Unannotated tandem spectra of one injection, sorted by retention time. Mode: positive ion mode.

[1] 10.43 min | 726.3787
285.0828 11
411.2468 17
480.2391 12
525.1469 13
527.3919 24
531.3438 21
532.1882 15
539.4458 11
541.2832 69
564.3039 16
566.1357 28
605.5317 25
606.6044 14
611.6839 14
628.5649 76
634.3683 11
639.4109 12
648.1744 26
649.2378 17
663.9524 33
666.3500 40
667.4368 34
668.2958 36
670.2701 23
681.3693 12
682.5269 24
688.2775 27
690.4303 42
691.4550 37
694.3523 28
708.3320 100
709.3130 19
710.8575 33
712.4651 16
714.9382 22
724.4729 16

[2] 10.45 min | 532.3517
319.1077 4
375.1701 100
431.2324 79
487.2947 28
532.3525 5

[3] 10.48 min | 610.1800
149.0441 16
167.0546 3
221.0829 26
239.0937 12
266.9977 4
281.0497 12
285.0081 28
299.0602 19
344.9744 5
355.0679 100
400.9827 11
415.0347 9
418.9929 6
425.3242 7
508.2650 3

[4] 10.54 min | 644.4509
158.0763 6
323.0939 4
387.8721 3
402.0549 3
459.4337 11
463.2004 2
464.3741 6
465.4741 3
481.2757 15
482.2303 8
483.3925 3
487.4473 23
489.3539 3
525.4475 4
532.1712 3
539.3517 10
540.2081 13
545.3888 4
546.5963 6
547.4147 3
557.3403 3
563.2918 5
570.3962 4
581.3779 13
583.8970 9
585.3324 19
586.4937 6
599.4311 10
600.3375 100
601.3567 24
609.4409 7
614.5215 3
625.8458 4
626.6614 16
627.5126 59
628.6317 6

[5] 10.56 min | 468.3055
184.0247 100
423.3401 11
450.3175 83
451.3579 11

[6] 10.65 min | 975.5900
246.1982 3
263.0458 7
265.0932 3
297.1875 2
319.1623 14
367.2099 2
375.1774 49
376.0922 46
377.1537 17
405.2184 2
431.1945 33
432.1621 21
433.4023 17
434.4866 3
452.3980 3
469.2197 2
487.3841 26
488.4220 100
489.3804 58
562.6867 3
589.3881 5
715.2867 2
790.7177 4
813.8120 4
854.6398 14
866.0909 3
877.6005 3
888.6547 6
909.1313 8
913.1738 2
915.4443 3
917.4490 6
919.4670 9
932.6603 4
957.5770 12

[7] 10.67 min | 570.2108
311.3401 13
385.2662 65
430.9909 3
449.1743 33
465.2680 13
472.5262 4
483.3879 4
489.4358 3
507.3399 8
509.4731 2
510.4604 2
525.5343 8
535.4840 2
540.5069 2
552.3101 100
553.3167 80
554.2302 3

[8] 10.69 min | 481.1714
112.9993 4
165.0303 13
175.0150 3
181.0251 8
184.0720 3
195.0404 63
283.1071 4
313.1178 12
331.1290 2
369.0479 13
369.1808 15
425.1102 100
481.1718 23

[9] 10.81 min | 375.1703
263.0453 50
319.1078 100
375.1703 52

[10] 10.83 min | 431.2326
98.9837 64
208.9517 12
210.9492 5
263.0443 12
319.1080 59
343.0136 3
361.0231 4
375.1702 100

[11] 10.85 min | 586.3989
161.1982 3
201.2123 6
245.1871 6
265.1429 4
289.2022 3
323.2825 4
328.9287 3
377.3624 3
431.3301 4
434.1374 3
435.4070 13
445.2106 3
469.3688 2
481.3049 4
482.3123 6
487.3616 26
488.3713 3
505.4363 5
510.3477 2
523.4399 8
525.7422 4
526.6196 2
528.3231 7
540.8980 4
541.5219 8
545.4010 2
551.4694 3
568.3948 24
569.5469 100
577.8618 3

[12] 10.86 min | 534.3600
195.0016 10
288.9057 2
340.2932 4
347.9193 3
375.1720 10
376.1733 44
377.1762 56
431.2343 3
432.2359 39
433.2384 100
474.8684 14
488.2969 10
489.3009 61
492.8810 7
534.3583 21

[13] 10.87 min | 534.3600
432.2357 9
433.2329 21
488.3376 20
489.3133 100
489.9187 5
516.3427 4

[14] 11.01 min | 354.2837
103.0811 100
175.0832 77
336.2876 10
337.2186 39

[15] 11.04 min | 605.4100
137.1429 2
151.1390 3
247.2711 4
249.3151 2
265.2623 16
293.3164 4
301.3564 3
361.3565 4
363.3688 7
451.3143 2
505.3636 10
507.2670 3
513.5493 2
531.6171 3
542.3729 4
545.3243 4
546.3394 16
547.4287 100
560.2902 15
561.4222 3
569.4802 3
575.4929 4
577.2560 2
587.4094 18
588.5204 14

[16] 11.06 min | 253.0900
99.0083 3
119.0821 3
125.9322 2
137.1705 3
165.1508 6
169.0476 7
175.0462 2
177.1503 8
189.1028 3
193.1969 14
195.0490 39
197.1786 9
210.1163 5
211.0755 48
211.9425 6
217.2170 14
225.0972 3
235.2160 100
236.0338 5

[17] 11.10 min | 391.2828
71.0987 14
113.0519 36
148.9213 100
166.9430 24
260.9803 25
279.1062 91
280.0205 2
328.2362 2
373.2640 11
374.2231 3

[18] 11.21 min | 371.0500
111.0469 4
128.9495 28
146.9471 19
195.0255 20
203.0078 3
227.2065 5
228.1221 3
241.1524 22
259.1001 100
260.0617 2
268.2313 18
269.0871 6
283.2351 3
287.1651 3
289.2977 3
294.9859 10
307.3531 4
308.1656 4
311.0356 28
312.1824 2
313.1389 4
315.2349 3
325.3477 8
326.2679 6
327.3094 3
328.2303 5
329.0054 96
343.1786 3
352.2003 8
353.1644 40
354.2186 5
355.1390 30

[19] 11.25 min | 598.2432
413.3014 3
449.1258 100
450.1494 2
494.1520 31
535.4164 2
553.1192 21
580.5529 3

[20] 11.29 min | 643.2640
195.0751 3
223.1466 3
331.3442 3
337.2599 4
383.3063 3
397.2935 4
447.3784 3
461.2679 3
463.2434 14
481.2030 65
482.2560 8
487.2685 4
502.3743 3
513.5446 4
523.4663 4
524.7097 3
539.2292 100
541.1453 3
545.4244 13
549.3650 4
561.3788 3
562.4866 5
567.4309 7
569.0829 3
576.7960 3
577.7167 3
581.5244 7
584.3887 5
585.3327 14
597.4426 22
598.4928 7
601.2861 5
608.4209 3
622.3595 4
625.2433 21
626.2170 6

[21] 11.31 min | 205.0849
109.1284 33
113.0786 10
117.0602 3
144.1371 3
145.0020 25
146.8144 35
149.0793 56
162.0652 4
163.0156 36
163.9176 100
177.1159 9
187.1801 49
188.1303 11

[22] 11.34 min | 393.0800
99.0588 3
123.1230 5
148.9792 5
150.0636 7
151.0787 7
153.0965 2
154.9675 61
167.0240 3
179.0959 3
239.2777 21
262.1223 3
263.2186 3
265.1470 5
280.2101 8
281.2168 16
301.8394 3
305.2688 3
319.2630 4
329.1954 6
330.1963 9
333.3161 4
337.0115 100
338.0695 5
348.3474 6
349.0306 4
351.3543 3
357.2784 8
361.1526 2
374.2981 10
375.2977 46
376.0748 4

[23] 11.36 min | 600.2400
301.3279 6
308.1851 4
315.1588 3
333.3327 3
361.1544 4
383.3932 3
395.1958 6
415.2304 5
440.0635 3
449.2717 62
450.2391 7
451.1947 58
459.3899 4
479.0604 4
481.2522 4
486.4009 3
494.2561 21
495.3462 5
496.3433 5
497.1537 3
501.3440 3
519.4854 12
523.0390 4
537.3712 11
538.0333 3
540.1812 5
544.2488 3
554.2258 3
555.2568 34
556.2209 4
564.5135 3
569.9073 3
582.4981 32
583.4804 100
591.5052 3
592.5444 4

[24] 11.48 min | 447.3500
141.0475 88
149.0405 7
167.0425 5
181.1554 3
183.0703 3
277.2019 3
289.1787 100
299.2204 2
307.2106 34
327.0214 2
343.0574 4
359.3575 3
363.1997 3
367.3313 2
371.9992 2
383.2753 2
384.3598 8
387.1237 14
388.3804 8
389.2615 3
391.3017 24
401.2032 3
402.2908 7
405.3011 3
411.2678 8
412.0494 3
429.3109 27
431.0724 100
432.1975 2
439.0271 4

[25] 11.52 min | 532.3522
176.9917 3
195.0016 12
320.1111 3
339.2890 6
375.1703 46
376.1736 100
431.2330 23
432.2362 91
474.8701 3
488.2976 38

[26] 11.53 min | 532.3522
431.2565 10
432.2260 23
487.2890 30
488.2859 100
489.0114 5
516.3879 2

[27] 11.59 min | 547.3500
195.0573 3
361.2892 3
362.2368 20
374.9769 2
442.3984 5
459.3297 3
460.3776 3
471.3084 3
485.4267 2
487.1754 11
488.2353 2
489.3617 6
494.3375 3
502.1350 22
503.5323 3
515.3737 3
529.3172 59
530.3487 100
531.1517 4
538.3280 18
538.9825 10

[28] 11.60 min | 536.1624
147.0647 5
149.0441 68
167.0546 15
221.0831 11
223.0625 8
225.0420 9
239.0936 5
281.0498 74
283.0301 3
299.0604 100
324.9870 2
326.9642 9
341.0156 7
344.9747 36
355.0676 3
359.0269 12
377.1779 2
378.1793 4
415.0347 14

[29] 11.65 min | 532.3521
319.1075 4
375.1703 100
431.2326 78
487.2947 28
532.3514 4

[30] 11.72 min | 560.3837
222.0587 3
247.3055 3
253.2095 2
277.2646 2
321.2337 8
353.9310 5
397.4507 3
403.2479 18
409.2209 2
427.4192 3
455.3932 2
459.1819 5
487.4274 8
488.6536 3
497.2382 8
500.1324 5
502.3253 4
504.3144 2
509.5453 2
515.4691 100
516.5977 6
529.6868 2
537.9887 4
542.3925 11
543.4254 23
552.0361 3

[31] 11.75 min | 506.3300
104.1057 4
112.0406 3
184.0718 10
194.1614 3
219.7596 3
244.1709 3
375.1705 8
376.1732 46
377.1766 80
432.2352 29
433.2387 100
489.3013 48

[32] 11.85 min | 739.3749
205.1856 12
253.0905 24
302.0351 13
409.4446 13
459.3525 14
471.1148 13
531.3666 13
545.5380 31
548.5018 18
553.4612 14
554.4620 65
617.2572 18
618.8409 21
625.2839 12
627.0078 17
641.6192 61
649.2871 19
652.7516 58
654.4835 14
664.4628 28
665.7225 37
669.7260 14
679.2759 30
680.1443 23
681.5184 13
684.2672 18
685.3098 15
694.0295 36
695.3292 16
696.4800 13
703.6559 39
704.5427 12
706.3125 11
707.4493 18
721.4745 100
722.3928 37

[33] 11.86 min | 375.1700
263.0457 50
319.1082 100
375.1708 53

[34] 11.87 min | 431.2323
98.9838 2
263.0454 10
319.1080 62
375.1704 100

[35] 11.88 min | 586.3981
348.3643 3
431.2497 17
487.2785 100
488.3267 5
525.3918 2
526.3732 17
530.1752 3
541.4165 6
545.2719 13
563.3345 2
568.2683 6
569.4446 16

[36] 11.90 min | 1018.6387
326.8596 3
403.4732 2
465.2761 2
516.3707 3
531.2877 100
532.3284 98
533.1599 5
534.5627 3
568.2516 2
611.6265 3
630.5236 4
652.6194 3
675.4521 3
690.3625 5
728.6562 5
754.0135 3
806.4434 2
859.5941 2
883.6526 4
897.5696 3
931.6567 3
932.7921 2
934.2427 2
974.4733 3
975.2216 3
980.4867 3
986.5435 3
988.4760 3
990.7446 5
996.0311 3
1001.0129 10
1001.7699 3

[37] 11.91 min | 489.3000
134.9374 2
277.7807 2
319.1067 9
320.1111 28
321.1143 23
353.3745 2
375.1682 12
376.1735 64
377.1768 100
415.1891 2
420.2303 2
432.2364 2
433.2408 10

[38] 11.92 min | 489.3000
376.1718 7
377.1748 12
431.2859 3
432.2831 32
433.2214 100
433.8484 5

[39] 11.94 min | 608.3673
169.1690 12
177.0553 11
220.1875 11
265.1876 16
267.2737 34
268.2200 15
296.9906 10
322.2995 12
341.3960 11
418.3602 13
423.3537 63
448.3629 13
452.9940 12
465.4685 20
467.2910 16
468.2397 10
480.6809 14
489.3510 24
492.1084 10
494.2935 12
504.2184 14
507.4008 26
510.5504 41
520.7188 11
537.2576 12
545.2703 37
549.0061 31
551.3497 16
552.2158 12
553.1253 24
563.3309 51
565.4165 30
573.2953 15
589.5061 19
590.4902 100
591.5284 83

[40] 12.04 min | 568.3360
184.0510 94
510.3155 13
550.3526 100
551.2493 3

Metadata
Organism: Mus musculus
MS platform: LTQ Orbitrap Velos
Sample: material: lung; time: 4 days; method: lipidomics LC-MS/MS positive mode, LTQ Orbitrap Velos; treatment: mock infection (PBS)
Study: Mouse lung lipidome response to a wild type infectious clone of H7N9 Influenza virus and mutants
